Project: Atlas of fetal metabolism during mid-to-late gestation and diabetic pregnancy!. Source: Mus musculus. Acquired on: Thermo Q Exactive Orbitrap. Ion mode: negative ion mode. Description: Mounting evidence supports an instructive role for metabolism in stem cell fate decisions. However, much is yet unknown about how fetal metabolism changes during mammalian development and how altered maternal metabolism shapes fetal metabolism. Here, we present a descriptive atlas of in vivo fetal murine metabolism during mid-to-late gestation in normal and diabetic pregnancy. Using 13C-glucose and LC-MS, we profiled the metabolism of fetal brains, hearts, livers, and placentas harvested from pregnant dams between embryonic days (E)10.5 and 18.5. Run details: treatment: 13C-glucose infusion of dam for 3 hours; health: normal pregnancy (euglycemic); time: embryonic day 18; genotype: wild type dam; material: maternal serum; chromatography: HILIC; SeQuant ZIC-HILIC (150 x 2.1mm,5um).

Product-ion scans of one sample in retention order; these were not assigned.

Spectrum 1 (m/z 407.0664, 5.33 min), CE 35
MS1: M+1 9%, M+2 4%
mz=62.9626, rel=53
mz=80.9730, rel=17
mz=181.0263, rel=3
mz=199.0361, rel=72
mz=207.0224, rel=7
mz=270.9939, rel=10
mz=325.0854, rel=19
mz=343.0957, rel=100
mz=389.0565, rel=20

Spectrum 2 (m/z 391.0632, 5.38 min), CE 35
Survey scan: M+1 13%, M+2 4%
mz=57.0331, rel=7
mz=62.9625, rel=4
mz=71.0122, rel=3
mz=85.0278, rel=13
mz=129.0176, rel=100
mz=191.0180, rel=15
mz=199.0361, rel=29

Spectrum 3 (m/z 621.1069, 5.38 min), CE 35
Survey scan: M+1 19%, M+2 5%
mz=62.9625, rel=5
mz=199.0361, rel=100
mz=421.0611, rel=3

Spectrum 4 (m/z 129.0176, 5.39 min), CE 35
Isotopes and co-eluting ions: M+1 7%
mz=55.0175, rel=4
mz=57.0331, rel=46
mz=58.9923, rel=83
mz=67.0173, rel=100
mz=68.9941, rel=68
mz=71.0121, rel=5
mz=83.0123, rel=4
mz=85.0279, rel=23
mz=86.0592, rel=4
mz=99.0072, rel=4
mz=112.0390, rel=3
mz=129.0178, rel=9

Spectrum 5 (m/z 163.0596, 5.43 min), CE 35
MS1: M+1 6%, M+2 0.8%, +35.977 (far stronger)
mz=57.0332, rel=4
mz=59.0123, rel=12
mz=71.0122, rel=31
mz=73.0278, rel=9
mz=83.0122, rel=13
mz=85.0278, rel=15
mz=89.0227, rel=6
mz=101.0227, rel=100
mz=113.0228, rel=32
mz=131.0333, rel=8
mz=163.0595, rel=53

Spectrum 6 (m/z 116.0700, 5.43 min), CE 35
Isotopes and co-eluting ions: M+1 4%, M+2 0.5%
mz=60.9915, rel=2
mz=72.9679, rel=1
mz=73.0279, rel=1
mz=74.0230, rel=1
mz=98.0226, rel=1
mz=116.0701, rel=100

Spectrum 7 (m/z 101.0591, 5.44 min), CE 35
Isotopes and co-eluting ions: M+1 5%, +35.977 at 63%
mz=56.9943, rel=66
mz=60.9916, rel=36
mz=71.0122, rel=3
mz=73.0279, rel=2
mz=99.0410, rel=3
mz=101.0591, rel=100

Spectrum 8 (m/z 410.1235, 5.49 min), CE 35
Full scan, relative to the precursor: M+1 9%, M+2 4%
mz=62.9626, rel=16
mz=199.0361, rel=100

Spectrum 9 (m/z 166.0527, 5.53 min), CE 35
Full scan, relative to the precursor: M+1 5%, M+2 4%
mz=50.8983, rel=7
mz=81.9516, rel=100
mz=81.9598, rel=13
mz=125.0949, rel=9
mz=151.0502, rel=18

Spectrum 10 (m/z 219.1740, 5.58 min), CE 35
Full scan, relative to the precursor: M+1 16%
mz=144.0437, rel=1
mz=219.1741, rel=100

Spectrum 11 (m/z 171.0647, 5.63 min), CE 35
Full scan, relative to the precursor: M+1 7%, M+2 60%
mz=58.0283, rel=50
mz=70.0282, rel=23
mz=71.0125, rel=7
mz=87.0549, rel=8
mz=96.0073, rel=25
mz=99.0071, rel=8
mz=111.0549, rel=20
mz=113.0342, rel=14
mz=114.0182, rel=50
mz=129.0652, rel=8
mz=131.0448, rel=18
mz=154.9459, rel=100
mz=155.0446, rel=94
mz=155.9456, rel=13

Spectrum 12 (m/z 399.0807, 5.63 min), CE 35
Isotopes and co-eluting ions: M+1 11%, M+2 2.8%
mz=62.9626, rel=15
mz=199.0362, rel=100

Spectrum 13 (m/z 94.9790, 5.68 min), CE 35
mz=76.9684, rel=100
mz=94.9790, rel=50

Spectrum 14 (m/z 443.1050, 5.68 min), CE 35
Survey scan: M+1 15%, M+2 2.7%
mz=62.9626, rel=19
mz=80.9730, rel=3
mz=199.0362, rel=100

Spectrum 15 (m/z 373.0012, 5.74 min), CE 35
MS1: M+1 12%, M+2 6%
mz=62.9626, rel=19
mz=80.9730, rel=4
mz=129.0176, rel=6
mz=198.9538, rel=9
mz=199.0362, rel=100

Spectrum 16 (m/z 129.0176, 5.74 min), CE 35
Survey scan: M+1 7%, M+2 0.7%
mz=53.9746, rel=6
mz=59.0123, rel=6
mz=61.0258, rel=5
mz=68.0206, rel=10
mz=69.0241, rel=6
mz=70.0280, rel=12
mz=87.0435, rel=16
mz=88.0388, rel=100
mz=101.0226, rel=5
mz=102.0181, rel=5
mz=125.1562, rel=6

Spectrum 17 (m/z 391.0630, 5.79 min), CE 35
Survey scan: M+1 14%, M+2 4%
mz=57.0331, rel=4
mz=62.9627, rel=17
mz=80.9730, rel=3
mz=85.0279, rel=5
mz=89.0228, rel=3
mz=101.0226, rel=6
mz=111.0071, rel=4
mz=129.0177, rel=50
mz=166.0535, rel=3
mz=180.0647, rel=12
mz=191.0182, rel=5
mz=199.0362, rel=100

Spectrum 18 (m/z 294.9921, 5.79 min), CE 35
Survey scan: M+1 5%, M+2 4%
mz=83.0122, rel=21
mz=111.0071, rel=100
mz=120.9754, rel=47
mz=129.0175, rel=23
mz=138.9859, rel=80
mz=144.9944, rel=16
mz=155.0141, rel=87
mz=160.9899, rel=3
mz=166.0519, rel=4
mz=170.9904, rel=4
mz=187.8699, rel=3
mz=188.9850, rel=42
mz=232.9920, rel=42

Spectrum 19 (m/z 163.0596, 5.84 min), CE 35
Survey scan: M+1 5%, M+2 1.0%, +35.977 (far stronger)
mz=57.0330, rel=4
mz=59.0123, rel=8
mz=71.0123, rel=37
mz=73.0279, rel=9
mz=83.0121, rel=13
mz=85.0279, rel=16
mz=89.0228, rel=9
mz=97.0277, rel=3
mz=101.0227, rel=100
mz=113.0228, rel=35
mz=131.0333, rel=9
mz=163.0596, rel=55

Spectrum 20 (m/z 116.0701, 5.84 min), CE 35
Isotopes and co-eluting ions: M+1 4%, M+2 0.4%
mz=60.9916, rel=1
mz=72.9680, rel=1
mz=73.0279, rel=1
mz=96.9750, rel=1
mz=98.0231, rel=1
mz=116.0700, rel=100

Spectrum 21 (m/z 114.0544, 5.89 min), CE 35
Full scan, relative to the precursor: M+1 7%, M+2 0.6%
mz=66.0335, rel=3
mz=71.0123, rel=2
mz=86.0230, rel=1
mz=112.0386, rel=1
mz=114.0544, rel=100

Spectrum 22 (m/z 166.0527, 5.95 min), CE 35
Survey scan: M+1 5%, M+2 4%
mz=68.9942, rel=7
mz=79.9557, rel=34
mz=80.9635, rel=3
mz=166.0527, rel=100

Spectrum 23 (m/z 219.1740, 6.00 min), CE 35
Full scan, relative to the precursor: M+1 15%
mz=219.0960, rel=1
mz=219.1389, rel=1
mz=219.1741, rel=100
mz=219.2194, rel=1
mz=219.2638, rel=1

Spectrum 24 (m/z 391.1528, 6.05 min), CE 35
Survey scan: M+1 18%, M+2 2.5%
mz=163.0385, rel=10
mz=166.0527, rel=23
mz=180.0650, rel=100
mz=196.0633, rel=7

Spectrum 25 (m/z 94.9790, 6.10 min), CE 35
mz=76.9684, rel=100
mz=94.9789, rel=49

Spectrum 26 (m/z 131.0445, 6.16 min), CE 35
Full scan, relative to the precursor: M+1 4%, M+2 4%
mz=51.0091, rel=22
mz=59.0122, rel=54
mz=71.0123, rel=38
mz=73.0278, rel=40
mz=74.0228, rel=28
mz=80.9635, rel=39
mz=82.0120, rel=22
mz=88.0387, rel=40
mz=90.0430, rel=43
mz=90.9698, rel=24
mz=103.0020, rel=100
mz=103.9664, rel=26
mz=115.0214, rel=38
mz=115.9188, rel=34

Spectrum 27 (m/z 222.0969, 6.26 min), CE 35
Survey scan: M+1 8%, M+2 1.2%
mz=57.0331, rel=8
mz=59.0124, rel=12
mz=59.9838, rel=10
mz=60.9916, rel=100
mz=71.0123, rel=15
mz=73.0279, rel=39
mz=83.0121, rel=5
mz=87.0072, rel=6
mz=101.0228, rel=35
mz=130.0493, rel=13

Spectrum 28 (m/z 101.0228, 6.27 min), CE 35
mz=56.9943, rel=100
mz=57.0331, rel=4
mz=60.9916, rel=55
mz=71.0123, rel=6
mz=73.0280, rel=3
mz=101.0229, rel=4

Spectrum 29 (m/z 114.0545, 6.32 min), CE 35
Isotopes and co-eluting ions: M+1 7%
mz=63.8920, rel=1
mz=66.0333, rel=2
mz=68.9942, rel=2
mz=70.0284, rel=1
mz=71.0123, rel=11
mz=71.9541, rel=1
mz=86.0231, rel=1
mz=114.0545, rel=100

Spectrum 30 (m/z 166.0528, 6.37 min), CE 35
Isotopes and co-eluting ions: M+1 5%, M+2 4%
mz=68.9942, rel=7
mz=69.0078, rel=1
mz=79.9557, rel=34
mz=80.9636, rel=3
mz=96.0187, rel=6
mz=97.0028, rel=1
mz=124.0135, rel=37
mz=142.0239, rel=2
mz=166.0527, rel=100

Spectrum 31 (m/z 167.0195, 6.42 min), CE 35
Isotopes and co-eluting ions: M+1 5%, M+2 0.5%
mz=68.9941, rel=6
mz=69.0079, rel=3
mz=96.0186, rel=10
mz=124.0135, rel=58
mz=142.0243, rel=3
mz=167.0194, rel=100

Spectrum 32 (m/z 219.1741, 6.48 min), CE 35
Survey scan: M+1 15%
mz=60.9914, rel=1
mz=148.9995, rel=1
mz=219.1741, rel=100

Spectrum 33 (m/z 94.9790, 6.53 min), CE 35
mz=76.9684, rel=100
mz=94.9789, rel=47

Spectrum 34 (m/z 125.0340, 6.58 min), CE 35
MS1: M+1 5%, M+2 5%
mz=81.0442, rel=100

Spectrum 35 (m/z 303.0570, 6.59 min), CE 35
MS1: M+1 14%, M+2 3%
mz=124.0135, rel=7
mz=167.0195, rel=100

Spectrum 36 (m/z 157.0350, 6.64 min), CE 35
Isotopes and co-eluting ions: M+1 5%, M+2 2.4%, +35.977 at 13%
mz=71.0234, rel=11
mz=80.9153, rel=4
mz=97.0027, rel=100
mz=113.0593, rel=19
mz=114.0292, rel=85
mz=157.0348, rel=9

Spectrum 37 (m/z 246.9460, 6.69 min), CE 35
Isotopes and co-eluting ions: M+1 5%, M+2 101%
mz=78.9172, rel=8
mz=124.0135, rel=7
mz=167.0194, rel=100

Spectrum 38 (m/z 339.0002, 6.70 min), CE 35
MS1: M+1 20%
mz=78.9172, rel=16
mz=80.9152, rel=100

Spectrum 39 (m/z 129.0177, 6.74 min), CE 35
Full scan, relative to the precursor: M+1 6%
mz=57.0331, rel=42
mz=58.9923, rel=85
mz=67.0174, rel=100
mz=68.0210, rel=4
mz=68.0490, rel=11
mz=68.9942, rel=72
mz=71.0124, rel=8
mz=72.9918, rel=5
mz=73.0279, rel=5
mz=74.0234, rel=5
mz=83.0123, rel=7
mz=85.0279, rel=81
mz=85.9425, rel=3
mz=129.0170, rel=18

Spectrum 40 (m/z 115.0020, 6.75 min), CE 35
mz=68.9943, rel=7
mz=71.0123, rel=100
mz=71.0488, rel=10
mz=78.9176, rel=5
mz=98.0230, rel=4
mz=115.0023, rel=9

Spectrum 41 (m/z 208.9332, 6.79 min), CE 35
mz=57.0332, rel=8
mz=59.0125, rel=21
mz=71.0124, rel=10
mz=72.9915, rel=100
mz=75.0075, rel=8
mz=80.9155, rel=6
mz=87.0072, rel=36
mz=89.0231, rel=17
mz=91.0024, rel=12
mz=92.9266, rel=20
mz=101.0231, rel=13
mz=135.0289, rel=9
mz=154.9458, rel=68
mz=172.9558, rel=40

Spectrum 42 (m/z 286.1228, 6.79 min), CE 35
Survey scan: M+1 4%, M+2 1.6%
mz=61.0190, rel=9
mz=68.0490, rel=12
mz=72.0075, rel=54
mz=87.0265, rel=6
mz=87.0539, rel=11
mz=92.0329, rel=7
mz=100.0662, rel=19
mz=118.0405, rel=38
mz=118.0490, rel=6
mz=130.0492, rel=50
mz=131.0437, rel=17
mz=131.0799, rel=8
mz=162.0666, rel=100
mz=232.9233, rel=9

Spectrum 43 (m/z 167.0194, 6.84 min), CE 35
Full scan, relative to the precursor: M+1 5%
mz=68.9940, rel=2
mz=69.0078, rel=3
mz=96.0187, rel=9
mz=97.0025, rel=2
mz=124.0135, rel=58
mz=132.8661, rel=2
mz=167.0194, rel=100

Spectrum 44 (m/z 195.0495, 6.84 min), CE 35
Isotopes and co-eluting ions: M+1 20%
mz=59.0123, rel=11
mz=71.0123, rel=9
mz=72.9915, rel=7
mz=75.0071, rel=100
mz=85.0277, rel=5
mz=87.0071, rel=10
mz=89.0228, rel=16
mz=97.0027, rel=21
mz=114.0292, rel=22
mz=129.0176, rel=21
mz=140.0083, rel=5
mz=157.0351, rel=32
mz=177.0388, rel=28
mz=195.0494, rel=78

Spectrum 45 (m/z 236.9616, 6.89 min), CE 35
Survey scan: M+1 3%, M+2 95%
mz=78.9173, rel=100

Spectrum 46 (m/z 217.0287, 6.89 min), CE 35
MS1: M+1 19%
mz=59.0120, rel=16
mz=63.0885, rel=16
mz=80.9152, rel=20
mz=89.0174, rel=15
mz=89.0229, rel=29
mz=101.0229, rel=20
mz=106.8937, rel=16
mz=119.0334, rel=23
mz=181.0704, rel=100

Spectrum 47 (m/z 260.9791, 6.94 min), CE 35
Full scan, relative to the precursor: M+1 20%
mz=78.9173, rel=19
mz=80.9152, rel=100

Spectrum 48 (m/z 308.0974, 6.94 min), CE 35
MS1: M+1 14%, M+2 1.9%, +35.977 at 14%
mz=87.0071, rel=100
mz=98.0594, rel=17
mz=170.0442, rel=11

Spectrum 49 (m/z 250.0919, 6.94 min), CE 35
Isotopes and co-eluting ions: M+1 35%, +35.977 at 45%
mz=59.0123, rel=4
mz=66.0332, rel=3
mz=68.0490, rel=72
mz=71.0121, rel=4
mz=73.0279, rel=10
mz=88.0388, rel=15
mz=89.0227, rel=6
mz=92.0490, rel=5
mz=98.0593, rel=4
mz=101.0228, rel=3
mz=109.0279, rel=5
mz=110.0595, rel=16
mz=130.0492, rel=100

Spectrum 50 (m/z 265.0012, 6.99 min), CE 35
mz=78.9172, rel=100
mz=80.9152, rel=5

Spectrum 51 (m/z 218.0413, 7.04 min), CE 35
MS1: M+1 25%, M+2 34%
mz=78.0316, rel=80
mz=96.0994, rel=100
mz=125.0619, rel=88
mz=127.9337, rel=95
mz=135.9466, rel=90

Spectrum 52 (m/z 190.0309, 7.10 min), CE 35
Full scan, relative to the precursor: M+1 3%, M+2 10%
mz=57.0331, rel=14
mz=59.0123, rel=6
mz=62.9626, rel=37
mz=71.0123, rel=38
mz=72.9915, rel=10
mz=80.9732, rel=10
mz=85.0279, rel=42
mz=87.0071, rel=70
mz=89.0228, rel=14
mz=101.0228, rel=19
mz=111.0071, rel=100
mz=112.0105, rel=9
mz=129.0175, rel=25
mz=154.0608, rel=6

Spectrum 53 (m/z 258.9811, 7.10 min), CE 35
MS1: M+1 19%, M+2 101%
mz=78.9173, rel=100

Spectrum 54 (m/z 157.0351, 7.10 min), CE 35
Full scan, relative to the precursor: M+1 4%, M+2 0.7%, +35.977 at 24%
mz=71.0235, rel=12
mz=97.0027, rel=100
mz=114.0293, rel=78
mz=140.0085, rel=5
mz=157.0351, rel=8

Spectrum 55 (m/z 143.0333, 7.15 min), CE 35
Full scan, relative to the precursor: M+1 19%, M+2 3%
mz=56.9942, rel=8
mz=61.0190, rel=6
mz=71.0123, rel=100
mz=72.0155, rel=7
mz=74.0229, rel=7
mz=83.0484, rel=10
mz=86.0312, rel=5
mz=87.0071, rel=29
mz=87.0344, rel=5
mz=101.0592, rel=15
mz=102.0541, rel=6
mz=115.0021, rel=46
mz=127.0498, rel=13
mz=128.0333, rel=10

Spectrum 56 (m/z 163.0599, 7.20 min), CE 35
mz=59.0123, rel=19
mz=71.0123, rel=100
mz=72.0157, rel=46
mz=73.0192, rel=81
mz=74.0223, rel=32
mz=86.0312, rel=66
mz=87.0348, rel=73
mz=97.0190, rel=50
mz=101.0229, rel=24
mz=103.0020, rel=37
mz=114.0264, rel=25
mz=115.0294, rel=67
mz=116.0330, rel=25
mz=124.0057, rel=21

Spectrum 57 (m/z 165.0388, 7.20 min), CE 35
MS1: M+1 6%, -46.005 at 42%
mz=59.0124, rel=5
mz=71.0122, rel=4
mz=72.9915, rel=8
mz=75.0072, rel=100
mz=76.0106, rel=3
mz=79.9557, rel=10
mz=85.0280, rel=5
mz=87.0071, rel=6
mz=88.0387, rel=5
mz=121.0278, rel=11
mz=129.0177, rel=23
mz=147.0282, rel=4
mz=165.0388, rel=58

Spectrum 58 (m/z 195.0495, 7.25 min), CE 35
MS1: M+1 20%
mz=59.0123, rel=14
mz=71.0123, rel=9
mz=72.9915, rel=5
mz=75.0071, rel=100
mz=85.0280, rel=5
mz=87.0072, rel=11
mz=89.0228, rel=18
mz=99.0072, rel=6
mz=101.0229, rel=3
mz=129.0176, rel=22
mz=141.0176, rel=3
mz=159.0287, rel=4
mz=177.0388, rel=25
mz=195.0495, rel=69

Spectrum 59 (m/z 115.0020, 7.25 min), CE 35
mz=58.0364, rel=17
mz=59.0123, rel=6
mz=59.0397, rel=13
mz=68.9943, rel=9
mz=71.0122, rel=100
mz=71.0486, rel=12
mz=85.0187, rel=5
mz=85.0234, rel=11
mz=86.0266, rel=13
mz=86.0313, rel=59
mz=87.0347, rel=86
mz=88.0381, rel=10
mz=97.0191, rel=9
mz=115.0020, rel=6

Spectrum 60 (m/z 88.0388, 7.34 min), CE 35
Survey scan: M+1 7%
mz=58.0046, rel=1
mz=59.0124, rel=4
mz=71.0121, rel=3
mz=72.9915, rel=1
mz=88.0388, rel=100

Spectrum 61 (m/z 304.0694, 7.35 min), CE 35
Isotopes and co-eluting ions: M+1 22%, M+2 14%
mz=79.9557, rel=7
mz=124.0057, rel=100

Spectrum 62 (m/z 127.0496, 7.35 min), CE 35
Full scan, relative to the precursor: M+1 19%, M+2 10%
mz=88.0387, rel=100

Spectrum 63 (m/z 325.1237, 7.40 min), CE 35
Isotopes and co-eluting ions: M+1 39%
mz=125.0340, rel=3
mz=127.0495, rel=17
mz=128.0336, rel=7
mz=145.0601, rel=100

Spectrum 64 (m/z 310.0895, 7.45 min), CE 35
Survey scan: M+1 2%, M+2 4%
mz=79.9557, rel=6
mz=88.0388, rel=10
mz=124.0057, rel=100

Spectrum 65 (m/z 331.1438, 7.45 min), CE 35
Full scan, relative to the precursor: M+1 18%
mz=125.0340, rel=3
mz=127.0496, rel=19
mz=128.0336, rel=6
mz=145.0602, rel=100

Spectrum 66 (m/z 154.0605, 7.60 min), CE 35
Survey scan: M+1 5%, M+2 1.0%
mz=61.0190, rel=10
mz=67.0286, rel=3
mz=72.0075, rel=7
mz=74.0223, rel=10
mz=80.0363, rel=2
mz=81.0441, rel=6
mz=92.0330, rel=5
mz=93.0442, rel=39
mz=108.0551, rel=7
mz=109.0391, rel=4
mz=110.0708, rel=14
mz=136.0501, rel=6
mz=137.0339, rel=36
mz=154.0606, rel=100

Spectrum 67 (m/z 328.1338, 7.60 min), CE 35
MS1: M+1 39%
mz=125.0342, rel=4
mz=127.0496, rel=18
mz=128.0337, rel=7
mz=128.0527, rel=5
mz=129.0563, rel=5
mz=130.0597, rel=7
mz=145.0602, rel=100
mz=146.0638, rel=24
mz=147.0669, rel=25
mz=148.0704, rel=38

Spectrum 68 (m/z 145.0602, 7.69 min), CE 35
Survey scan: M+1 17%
mz=71.0120, rel=5
mz=72.0073, rel=6
mz=74.0231, rel=8
mz=82.0282, rel=6
mz=84.0438, rel=22
mz=98.0229, rel=5
mz=101.0704, rel=19
mz=107.0233, rel=6
mz=109.0392, rel=20
mz=125.0337, rel=13
mz=127.0496, rel=89
mz=128.0336, rel=42
mz=128.0529, rel=10
mz=145.0602, rel=100

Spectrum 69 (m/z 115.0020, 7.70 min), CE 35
mz=53.8930, rel=6
mz=58.0362, rel=7
mz=59.0122, rel=9
mz=59.0398, rel=7
mz=68.9941, rel=19
mz=71.0123, rel=100
mz=71.0486, rel=19
mz=72.0154, rel=6
mz=86.0264, rel=10
mz=86.0313, rel=17
mz=87.0347, rel=37
mz=88.0381, rel=7
mz=97.0196, rel=5
mz=115.0016, rel=7

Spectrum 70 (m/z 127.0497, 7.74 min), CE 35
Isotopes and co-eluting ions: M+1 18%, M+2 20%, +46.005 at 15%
mz=57.0331, rel=9
mz=58.9923, rel=100
mz=67.0173, rel=13
mz=68.9942, rel=92
mz=71.0123, rel=8
mz=74.0229, rel=3
mz=85.0279, rel=16
mz=88.0388, rel=51
mz=100.9650, rel=4

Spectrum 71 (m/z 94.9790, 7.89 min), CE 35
mz=76.9684, rel=100
mz=94.9789, rel=57

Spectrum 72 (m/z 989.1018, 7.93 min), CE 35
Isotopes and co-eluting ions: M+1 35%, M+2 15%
mz=159.1123, rel=5
mz=273.0717, rel=4
mz=291.0824, rel=10
mz=611.0115, rel=5
mz=635.0116, rel=5
mz=639.0058, rel=4
mz=651.0053, rel=3
mz=653.0222, rel=32
mz=697.0117, rel=100

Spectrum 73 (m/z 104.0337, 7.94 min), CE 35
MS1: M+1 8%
mz=60.0076, rel=6
mz=72.0075, rel=100
mz=74.0231, rel=100
mz=104.0336, rel=64

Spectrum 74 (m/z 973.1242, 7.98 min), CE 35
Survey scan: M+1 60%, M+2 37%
mz=159.1122, rel=3
mz=273.0720, rel=3
mz=291.0823, rel=7
mz=595.0341, rel=5
mz=635.0286, rel=6
mz=637.0444, rel=19
mz=681.0344, rel=100

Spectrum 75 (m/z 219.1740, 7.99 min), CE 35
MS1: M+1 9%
mz=219.0816, rel=1
mz=219.1742, rel=100
mz=219.2548, rel=1

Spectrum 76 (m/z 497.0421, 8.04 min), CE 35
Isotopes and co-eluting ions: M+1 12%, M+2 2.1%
mz=74.0231, rel=3
mz=86.0231, rel=7
mz=114.0544, rel=5
mz=143.0809, rel=15
mz=155.0809, rel=5
mz=157.0966, rel=100
mz=158.1003, rel=3
mz=365.0732, rel=8

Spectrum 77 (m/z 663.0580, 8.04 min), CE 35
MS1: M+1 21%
mz=88.0385, rel=20
mz=285.0397, rel=69
mz=289.0316, rel=77
mz=291.0825, rel=36
mz=311.0187, rel=41
mz=321.9753, rel=19
mz=329.0302, rel=39
mz=333.0230, rel=33
mz=388.9784, rel=60
mz=405.0101, rel=48
mz=515.0579, rel=100
mz=517.0720, rel=22
mz=529.0744, rel=86
mz=663.0606, rel=19

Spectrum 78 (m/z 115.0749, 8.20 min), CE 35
mz=59.0125, rel=25
mz=68.9943, rel=21
mz=71.0123, rel=100
mz=71.0488, rel=19
mz=74.0232, rel=38
mz=98.0233, rel=6
mz=115.0748, rel=72

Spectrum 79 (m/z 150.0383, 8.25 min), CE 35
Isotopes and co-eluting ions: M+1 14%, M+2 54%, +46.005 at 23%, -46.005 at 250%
mz=74.0230, rel=36
mz=88.0386, rel=54
mz=122.0357, rel=100
mz=122.8780, rel=27

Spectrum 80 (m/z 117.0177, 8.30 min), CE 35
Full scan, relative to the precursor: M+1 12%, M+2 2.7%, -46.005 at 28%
mz=59.0125, rel=4
mz=60.9916, rel=20
mz=71.0125, rel=7
mz=72.0077, rel=4
mz=72.9682, rel=7
mz=73.0279, rel=100
mz=74.0230, rel=4
mz=74.0316, rel=4
mz=74.9925, rel=5
mz=117.0179, rel=9

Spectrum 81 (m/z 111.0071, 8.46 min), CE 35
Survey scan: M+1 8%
mz=66.9831, rel=7
mz=68.9942, rel=100
mz=69.0330, rel=14
mz=69.0521, rel=18
mz=85.0280, rel=11

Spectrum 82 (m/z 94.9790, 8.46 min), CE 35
mz=76.9684, rel=100
mz=94.9789, rel=52

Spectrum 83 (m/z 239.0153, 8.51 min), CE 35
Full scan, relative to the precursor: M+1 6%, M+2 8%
mz=64.9510, rel=4
mz=74.0054, rel=68
mz=86.0231, rel=13
mz=117.9952, rel=4
mz=120.0108, rel=100
mz=151.9830, rel=11
mz=223.0272, rel=5

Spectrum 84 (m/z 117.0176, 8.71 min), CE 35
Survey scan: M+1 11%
mz=60.9916, rel=5
mz=73.0279, rel=100
mz=74.0312, rel=5
mz=99.0071, rel=10
mz=117.0177, rel=23

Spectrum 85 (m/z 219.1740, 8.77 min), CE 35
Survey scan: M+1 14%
mz=219.0961, rel=1
mz=219.1393, rel=1
mz=219.1741, rel=100
mz=219.2182, rel=1
mz=219.2645, rel=1

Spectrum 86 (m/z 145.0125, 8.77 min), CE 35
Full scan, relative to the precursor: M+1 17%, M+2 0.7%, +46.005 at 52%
mz=56.9942, rel=3
mz=57.0330, rel=8
mz=71.0122, rel=4
mz=73.0279, rel=14
mz=86.0232, rel=3
mz=101.0227, rel=100
mz=102.0259, rel=7
mz=114.0541, rel=5
mz=145.0126, rel=10

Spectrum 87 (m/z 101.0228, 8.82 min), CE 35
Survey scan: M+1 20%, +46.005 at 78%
mz=56.9943, rel=100
mz=57.0331, rel=10
mz=60.9916, rel=62
mz=71.0123, rel=3
mz=73.0279, rel=9
mz=80.9510, rel=4
mz=101.0228, rel=47

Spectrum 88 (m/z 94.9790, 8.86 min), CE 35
mz=76.9684, rel=100
mz=94.9789, rel=67

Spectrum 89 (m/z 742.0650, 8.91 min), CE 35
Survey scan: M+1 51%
mz=268.0469, rel=9
mz=269.0623, rel=16
mz=270.0620, rel=24
mz=295.0414, rel=10
mz=296.0427, rel=12
mz=313.0512, rel=62
mz=314.0530, rel=100
mz=329.0281, rel=15
mz=330.0301, rel=7
mz=496.0902, rel=11
mz=509.1050, rel=8
mz=510.1030, rel=16
mz=524.0859, rel=8
mz=644.0920, rel=44

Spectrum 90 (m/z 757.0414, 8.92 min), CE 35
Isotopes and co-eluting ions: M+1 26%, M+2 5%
mz=285.0393, rel=59
mz=291.0824, rel=27
mz=329.0288, rel=39
mz=384.9861, rel=22
mz=401.0172, rel=23
mz=426.9948, rel=15
mz=511.0645, rel=56
mz=525.0804, rel=81
mz=527.0970, rel=26
mz=555.0543, rel=24
mz=601.0599, rel=17
mz=615.0765, rel=21
mz=641.0559, rel=18
mz=659.0647, rel=100

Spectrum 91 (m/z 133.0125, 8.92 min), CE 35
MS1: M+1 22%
mz=71.0123, rel=46
mz=72.0157, rel=4
mz=72.9916, rel=10
mz=89.0228, rel=8
mz=90.9698, rel=4
mz=115.0021, rel=100
mz=116.0054, rel=12
mz=133.0125, rel=35
